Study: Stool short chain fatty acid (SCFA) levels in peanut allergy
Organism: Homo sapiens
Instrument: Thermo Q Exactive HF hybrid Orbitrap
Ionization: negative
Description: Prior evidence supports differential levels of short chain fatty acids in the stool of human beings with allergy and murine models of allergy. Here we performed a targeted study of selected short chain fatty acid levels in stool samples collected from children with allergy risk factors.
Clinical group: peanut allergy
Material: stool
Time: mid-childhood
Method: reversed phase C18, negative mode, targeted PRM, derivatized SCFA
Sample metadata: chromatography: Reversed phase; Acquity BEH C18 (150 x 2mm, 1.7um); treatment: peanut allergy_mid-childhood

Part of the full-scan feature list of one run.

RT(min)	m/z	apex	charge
6.01	284.089	7.5e3	-
6.01	283.930	6.1e3	-
6.01	468.897	5.7e3	-
6.01	193.926	5.0e3	-
6.01	369.922	4.7e3	-
6.02	199.899	9.9e3	-
6.02	424.819	9.0e3	-
6.02	308.089	8.8e3	-
6.02	192.932	5.7e3	-
6.02	164.895	5.3e3	-
6.02	244.960	5.2e3	-
6.02	377.844	4.9e3	-
6.02	209.833	4.8e3	-
6.02	365.903	4.7e3	-
6.02	182.921	1.9e4	-
6.02	270.949	5.7e3	-
6.02	434.874	4.9e3	-
6.02	155.071	4.9e3	-
6.03	339.885	9.0e3	-
6.03	303.932	6.0e3	-
6.03	249.030	5.4e3	-
6.03	207.051	5.1e3	-
6.03	169.086	4.9e3	-
6.04	337.889	1.6e4	-
6.04	256.937	5.3e3	-
6.04	237.898	4.8e3	-
6.04	241.883	2.3e4	-
6.04	216.966	7.6e3	-
6.04	220.913	5.8e3	-
6.04	355.856	5.7e3	-
6.04	226.900	4.8e3	-
6.05	196.941	2.4e4	-
6.05	261.893	5.5e3	-
6.05	318.875	4.8e3	-
6.06	174.996	2.5e4	-
6.06	356.924	5.8e3	-
6.06	178.815	3.1e4	-
6.06	327.922	2.8e4	-
6.06	181.016	1.2e4	-
6.06	264.929	5.3e3	-
6.06	319.889	4.6e3	-
6.06	405.877	9.5e3	-
6.06	227.967	7.2e3	-
6.06	207.984	6.3e3	-
6.06	163.897	4.9e3	-
6.07	166.907	1.3e4	-
6.07	239.123	5.5e3	-
6.07	392.847	5.5e3	-
6.07	235.962	4.9e3	-
6.08	345.865	5.4e3	-
6.08	180.813	8.0e3	-
6.08	240.994	7.5e3	-
6.08	259.919	7.0e3	-
6.08	242.875	6.5e3	-
6.08	411.855	5.9e3	-
6.08	377.844	5.5e3	-
6.08	184.950	5.2e3	-
6.08	295.906	4.7e3	-
6.09	344.979	5.9e3	-
6.09	411.882	4.9e3	-
6.09	277.095	8.1e3	-
6.09	314.082	6.0e3	-
6.09	385.880	4.7e3	-
6.09	363.891	4.7e3	-
6.10	181.937	9.9e3	-
6.10	247.963	9.4e3	-
6.10	334.066	7.9e3	-
6.10	332.932	6.4e3	-
6.10	264.910	6.0e3	-
6.10	244.960	5.2e3	-
6.10	191.107	5.0e3	-
6.10	481.877	4.8e3	-
6.10	339.909	8.5e3	-
6.10	158.014	6.4e3	-
6.10	272.945	5.7e3	-
6.10	434.873	4.7e3	-
6.11	153.996	1.2e4	-
6.11	198.922	5.2e3	-
6.11	162.838	7.0e3	-
6.11	183.913	4.8e3	-
6.11	348.860	4.7e3	-
6.11	159.065	1.0e4	-
6.11	243.010	7.3e3	-
6.11	284.932	6.2e3	-
6.11	301.942	5.3e3	-
6.11	193.926	4.9e3	-
6.12	162.019	2.1e4	-
6.12	291.074	2.0e4	-
6.12	235.990	1.3e4	-
6.12	184.918	8.0e3	-
6.12	300.986	5.8e3	-
6.12	237.898	5.5e3	-
6.12	161.893	5.5e3	-
6.12	173.118	4.8e3	-
6.12	323.100	1.6e4	-
6.12	270.949	6.6e3	-
6.12	389.124	6.2e3	-
6.12	377.858	5.7e3	-
6.12	271.902	5.1e3	-
6.12	355.894	5.0e3	-
6.13	240.911	2.6e4	-
6.13	416.143	7.2e3	-
6.13	386.096	6.6e3	-
6.13	283.929	5.5e3	-
6.13	217.108	5.0e3	-
6.14	223.902	9.0e3	-
6.14	252.099	8.4e3	-
6.14	240.925	5.2e3	-
6.14	174.915	2.2e4	-
6.14	296.089	9.9e3	-
6.14	166.943	6.0e3	-
6.14	242.878	5.7e3	-
6.14	207.877	5.3e3	-
6.15	182.921	1.9e4	-
6.15	214.948	6.8e3	-
6.15	346.116	5.6e3	-
6.15	380.923	5.6e3	-
6.15	158.892	6.5e3	-
6.15	184.889	5.8e3	-
6.15	422.945	5.5e3	-
6.15	164.895	5.0e3	-
6.16	420.860	5.7e3	-
6.16	318.875	5.2e3	-
6.16	441.893	5.0e3	-
6.17	179.034	5.6e3	-
6.17	155.873	5.3e3	-
6.17	468.897	4.9e3	-
6.17	264.929	4.6e3	-
6.17	169.086	5.3e3	-
6.17	289.890	5.1e3	-
6.17	298.888	4.6e3	-
6.17	186.933	5.5e3	-
6.17	187.873	5.5e3	-
6.17	235.962	5.1e3	-
6.17	344.110	5.1e3	-
6.17	483.855	4.7e3	-
6.18	171.066	2.8e4	-
6.18	199.899	1.4e4	-
6.18	369.922	5.6e3	-
6.18	173.118	5.0e3	-
6.18	190.904	4.6e3	-
6.18	389.102	9.0e3	-
6.18	333.895	6.7e3	-
6.18	363.876	5.5e3	-
6.18	354.896	5.4e3	-
6.18	280.938	5.3e3	-
6.18	348.860	4.9e3	-
6.18	423.844	4.7e3	-
6.19	241.102	1.4e4	-
6.19	205.839	1.3e4	-
6.19	423.008	1.3e4	-
6.19	384.110	6.0e3	-
6.19	406.092	1.0e4	-
6.20	238.083	1.2e4	-
6.20	261.893	7.1e3	-
6.20	239.123	5.9e3	-
6.20	239.054	5.0e3	-
6.20	308.907	5.9e3	-
6.20	240.925	5.3e3	-
6.20	481.877	5.4e3	-
6.20	225.062	4.6e3	-
6.21	333.085	1.7e4	-
6.21	194.966	5.9e3	-
6.21	288.915	5.6e3	-
6.21	387.877	4.6e3	-
6.21	295.051	2.2e4	-
6.21	228.964	7.9e3	-
6.21	189.053	5.6e3	-
6.21	382.912	5.5e3	-
6.21	303.932	4.8e3	-
6.22	215.868	2.8e4	-
6.22	365.889	1.1e4	-
6.22	311.082	9.8e3	-
6.22	258.065	8.3e3	-
6.22	287.913	5.2e3	-
6.22	267.848	6.5e3	-
6.22	390.892	5.5e3	-
6.22	374.078	5.0e3	-
6.23	174.914	2.3e4	-
6.23	235.861	1.1e4	-
6.23	180.929	1.1e4	-
6.23	279.074	9.3e3	-
6.23	396.882	6.5e3	-
6.23	222.906	5.6e3	-
6.23	391.962	5.6e3	-
6.23	294.915	4.8e3	-
6.24	320.064	2.4e4	-
6.24	353.959	2.3e4	-
6.24	355.957	2.0e4	-
6.24	307.891	1.5e4	-
6.24	354.967	1.3e4	-
6.24	325.056	1.3e4	-
6.24	377.844	6.0e3	-
6.24	416.847	5.6e3	-
6.24	166.014	5.5e3	-
6.24	165.930	5.2e3	-
6.24	354.896	5.0e3	-
6.24	300.919	4.6e3	-
6.24	191.107	5.0e3	-
6.25	178.994	7.2e3	-
6.25	475.860	5.0e3	-
6.25	356.965	7.4e3	-
6.25	334.881	5.3e3	-
6.25	283.930	5.3e3	-
6.25	387.876	4.9e3	-
6.26	489.830	5.4e3	-
6.26	228.960	8.1e3	-
6.26	204.937	5.7e3	-
6.26	226.900	4.8e3	-
6.27	291.110	2.0e4	-
6.27	280.938	6.2e3	-
6.27	420.860	6.2e3	-
6.27	250.884	5.9e3	-
6.27	256.937	5.5e3	-
6.27	239.054	4.6e3	-
6.27	182.921	1.8e4	-
6.27	287.906	9.5e3	-
6.27	324.943	6.6e3	-
6.27	231.955	6.3e3	-
6.27	214.948	6.1e3	-
6.28	174.997	2.5e4	-
6.28	235.990	1.4e4	-
6.28	181.016	1.2e4	-
6.28	199.899	1.2e4	-
6.28	228.994	5.4e3	-
6.28	275.114	5.2e3	-
6.28	199.097	6.1e3	-
6.28	326.855	5.1e3	-
6.28	236.912	4.7e3	-
6.29	274.961	6.0e3	-
6.29	363.876	4.8e3	-
6.29	345.902	1.9e4	-
6.29	277.914	1.3e4	-
6.29	199.899	1.0e4	-
6.29	301.935	8.4e3	-
6.29	261.135	8.2e3	-
6.29	242.875	6.9e3	-
6.29	224.883	5.4e3	-
6.29	166.014	5.2e3	-
6.29	156.915	5.0e3	-
6.30	174.913	2.0e4	-
6.30	180.812	9.8e3	-
6.30	294.129	6.5e3	-
6.31	284.142	1.7e4	-
6.31	291.074	1.4e4	-
6.31	386.096	6.7e3	-
6.31	377.844	6.3e3	-
6.31	354.896	5.3e3	-
6.31	350.075	1.3e4	-
6.31	154.898	1.2e4	-
6.31	199.899	1.1e4	-
6.31	263.150	9.2e3	-
6.31	259.920	6.5e3	-
6.31	166.013	5.7e3	-
6.31	267.887	5.6e3	-
6.31	227.997	4.9e3	-
6.32	374.147	1.1e4	-
6.32	222.962	8.7e3	-
6.32	192.971	7.7e3	-
6.32	481.877	5.6e3	-
6.32	263.890	4.8e3	-
6.32	242.878	4.8e3	-
6.32	174.915	1.8e4	-
6.32	235.863	9.8e3	-
6.32	180.930	8.2e3	-
6.32	239.123	5.3e3	-
6.32	295.906	4.7e3	-
6.33	343.105	5.8e3	-
6.33	216.937	4.8e3	-
6.33	291.865	6.2e3	-
6.33	271.902	5.1e3	-
6.33	324.908	5.1e3	-
6.33	280.938	4.8e3	-
6.34	182.921	1.7e4	-
6.34	277.877	1.0e4	-
6.34	250.047	8.7e3	-
6.34	244.888	6.1e3	-
6.34	198.922	5.2e3	-
6.34	193.926	5.1e3	-
6.34	344.979	4.9e3	-
6.34	208.036	4.8e3	-
6.34	329.839	4.6e3	-
6.34	265.851	9.9e3	-
6.34	160.915	5.4e3	-
6.35	279.110	8.8e3	-
6.35	163.039	5.5e3	-
6.35	354.896	4.9e3	-
6.35	433.837	4.7e3	-
6.35	441.893	5.0e3	-
6.36	366.888	7.6e3	-
6.36	181.016	1.2e4	-
6.36	283.929	5.3e3	-
6.36	411.882	4.8e3	-
6.36	373.092	4.7e3	-
6.36	337.116	3.1e4	1
6.36	174.996	2.5e4	-
6.36	301.919	2.0e4	-
6.36	237.956	5.3e3	-
6.36	249.030	4.8e3	-
6.37	199.899	1.1e4	-
6.37	429.860	1.1e4	-
6.37	400.111	9.9e3	-
6.37	314.874	7.5e3	-
6.37	186.933	5.3e3	-
6.37	380.923	4.7e3	-
6.37	243.011	7.1e3	-
6.37	191.107	5.1e3	-
6.37	460.857	5.1e3	-
6.38	365.889	9.4e3	-
6.38	154.927	5.3e3	-
6.38	355.894	5.2e3	-
6.38	308.899	5.0e3	-
6.38	363.889	4.9e3	-
6.38	289.891	6.9e3	-
6.38	308.089	6.0e3	-
6.39	266.079	2.1e4	-
6.39	272.944	5.5e3	-
6.39	200.919	4.7e3	-
6.39	154.946	4.6e3	-
6.39	172.867	5.8e3	-
6.39	325.098	5.0e3	-
6.40	399.920	1.5e4	-
6.40	223.902	5.8e3	-
6.40	280.938	5.2e3	-
6.40	198.922	4.9e3	-
6.40	339.910	8.8e3	-
6.40	152.925	7.9e3	-
6.40	411.855	5.6e3	-
6.40	199.097	4.9e3	-
6.41	215.010	2.7e4	-
6.41	352.920	7.6e3	-
6.41	489.830	6.9e3	-
6.41	300.932	5.7e3	-
6.41	292.871	5.6e3	-
6.41	401.883	5.3e3	-
6.41	422.945	5.3e3	-
6.41	183.913	5.0e3	-
6.41	300.986	5.0e3	-
6.41	298.888	4.7e3	-
6.41	481.877	6.3e3	-
6.42	234.934	7.7e3	-
6.42	364.200	5.7e3	-
6.42	356.925	4.9e3	-
6.43	261.893	5.6e3	-
6.43	184.950	4.7e3	-
6.43	377.844	4.6e3	-
6.43	415.867	7.5e3	-
6.43	239.123	5.5e3	-
6.44	423.844	5.2e3	-
6.44	182.921	1.7e4	-
6.44	292.058	5.9e3	-
6.44	390.892	5.2e3	-
6.45	482.878	5.5e3	-
6.45	434.874	5.4e3	-
6.45	410.813	4.7e3	-
6.45	489.872	5.8e3	-
6.46	433.837	5.2e3	-
6.46	321.904	1.2e4	-
6.46	199.899	1.0e4	-
6.46	363.876	5.8e3	-
6.46	354.896	5.0e3	-
6.47	291.865	5.1e3	-
6.47	272.945	5.8e3	-
6.48	189.053	6.5e3	-
6.48	460.858	5.1e3	-
6.48	160.841	7.7e3	-
6.48	222.088	6.8e3	-
6.48	421.167	5.4e3	-
6.48	288.915	5.4e3	-
6.49	235.864	5.4e3	-
6.49	270.949	5.3e3	-
6.50	193.926	5.2e3	-
6.50	239.054	4.8e3	-
6.50	208.072	5.2e3	-
6.51	252.099	1.6e4	-
6.51	236.912	4.9e3	-
6.52	182.921	1.9e4	-
6.52	271.925	6.1e3	-
6.52	421.843	5.4e3	-
6.52	319.889	4.7e3	-
6.52	420.860	4.6e3	-
6.53	348.860	5.1e3	-
6.53	167.071	4.8e3	-
6.53	199.899	9.8e3	-
6.53	185.006	7.2e3	-
6.53	193.932	7.0e3	-
6.53	249.905	6.3e3	-
6.54	206.057	2.4e4	-
6.54	266.079	1.9e4	-
6.54	291.110	1.7e4	-
6.54	339.912	8.9e3	-
6.54	438.875	7.7e3	-
6.54	171.940	5.0e3	-
6.54	315.864	4.8e3	-
6.54	237.898	4.8e3	-
6.54	282.950	1.4e4	-
6.54	223.902	7.1e3	-
6.54	256.937	5.9e3	-
6.54	199.097	5.8e3	-
6.54	300.932	5.4e3	-
